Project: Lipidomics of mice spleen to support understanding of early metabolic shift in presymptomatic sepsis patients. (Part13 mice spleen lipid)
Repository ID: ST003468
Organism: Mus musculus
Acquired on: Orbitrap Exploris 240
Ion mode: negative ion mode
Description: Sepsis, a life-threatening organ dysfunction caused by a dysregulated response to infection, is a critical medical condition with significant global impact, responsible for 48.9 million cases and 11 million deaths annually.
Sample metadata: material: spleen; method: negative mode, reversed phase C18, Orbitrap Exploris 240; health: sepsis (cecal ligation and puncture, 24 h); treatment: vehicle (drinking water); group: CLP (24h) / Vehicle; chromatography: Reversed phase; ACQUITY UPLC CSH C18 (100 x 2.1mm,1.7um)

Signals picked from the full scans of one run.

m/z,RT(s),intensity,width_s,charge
953.536,434,1.7e6,7,1
1015.507,434,1.0e6,7,1
885.549,435,2.5e7,8,1
762.507,439,6.3e6,8,1
826.560,439,2.5e7,9,1
894.547,439,1.7e6,9,1
956.517,440,1.1e6,9,1
210.950,444,1.0e6,78,-
746.513,445,1.2e6,8,-
747.517,450,1.5e6,10,1
903.153,450,1.3e6,7,1
922.077,450,8.9e5,6,1
947.181,451,3.5e6,7,1
932.104,451,2.1e6,8,1
896.186,451,1.9e6,7,1
861.550,451,1.1e6,7,1
749.581,451,9.5e5,8,1
869.165,451,3.9e6,8,1
788.523,451,3.4e6,9,1
834.189,451,2.9e6,7,-
202.079,451,2.0e6,11,-
852.575,452,6.8e6,10,1
743.139,453,4.3e7,7,1
789.144,453,2.4e6,7,1
815.178,453,1.0e6,7,1
810.528,453,8.6e6,9,1
833.189,453,4.1e6,7,-
835.187,453,2.7e6,7,1
727.107,453,1.7e6,7,1
580.495,453,9.4e5,7,1
817.156,454,3.1e6,7,1
744.563,454,1.8e6,7,1
803.196,455,2.6e6,7,1
802.560,457,2.8e7,10,1
870.547,457,2.0e6,10,1
932.517,457,1.1e6,10,1
836.544,458,1.8e6,9,-
713.146,458,1.4e6,7,1
595.101,458,5.0e6,7,1
667.141,459,2.0e7,7,1
837.547,460,9.9e5,9,1
902.113,460,2.8e6,7,1
873.157,460,2.4e6,8,1
793.168,460,1.7e6,7,1
871.184,460,1.3e6,7,1
892.084,461,2.1e6,7,1
786.528,470,3.4e6,9,1
828.575,472,6.6e6,10,1
743.139,472,1.9e6,7,1
878.591,472,1.0e6,10,1
738.507,473,8.5e6,9,1
1040.122,480,4.0e6,14,1
1045.118,480,1.1e6,14,1
1032.091,481,4.7e6,12,1
1030.093,481,3.5e6,13,1
1021.197,481,1.1e7,12,1
1025.195,481,2.8e6,12,-
1051.153,481,1.8e6,14,-
297.047,481,1.4e6,9,-
946.201,481,1.2e6,9,-
968.223,482,2.3e6,8,1
951.234,483,3.7e7,7,1
313.078,483,1.4e7,7,1
239.060,483,8.7e6,7,-
223.028,483,5.4e6,7,-
387.097,483,1.7e6,7,1
977.230,483,1.3e6,8,1
240.058,483,1.2e6,7,1
1019.221,483,1.2e6,10,1
241.056,483,8.8e5,7,-
941.205,483,4.9e6,9,1
1024.196,484,4.9e6,12,-
1026.195,484,1.1e6,12,-
461.116,484,1.1e6,8,1
202.079,485,1.8e6,17,1
1050.151,486,2.1e6,14,-
1052.151,487,1.6e6,14,1
764.522,487,6.1e6,11,1
1044.118,487,2.0e6,14,-
797.604,489,6.0e6,10,1
743.139,490,3.3e7,9,1
932.105,490,3.3e6,8,1
789.144,490,2.4e6,8,1
922.077,490,2.3e6,7,1
947.181,491,5.2e6,8,1
869.165,491,4.5e6,8,1
833.189,491,4.1e6,10,1
903.152,491,2.2e6,7,1
896.184,491,1.8e6,8,1
815.178,491,1.0e6,9,-
714.508,492,2.9e6,9,1
854.591,492,9.3e5,8,1
810.565,494,1.3e6,9,1
567.088,494,1.2e6,7,1
667.141,497,2.4e6,7,1
746.512,498,1.3e7,9,1
814.500,498,1.0e6,9,-
812.544,507,1.3e6,10,1
740.523,508,1.5e6,11,1
772.528,512,2.5e6,13,1
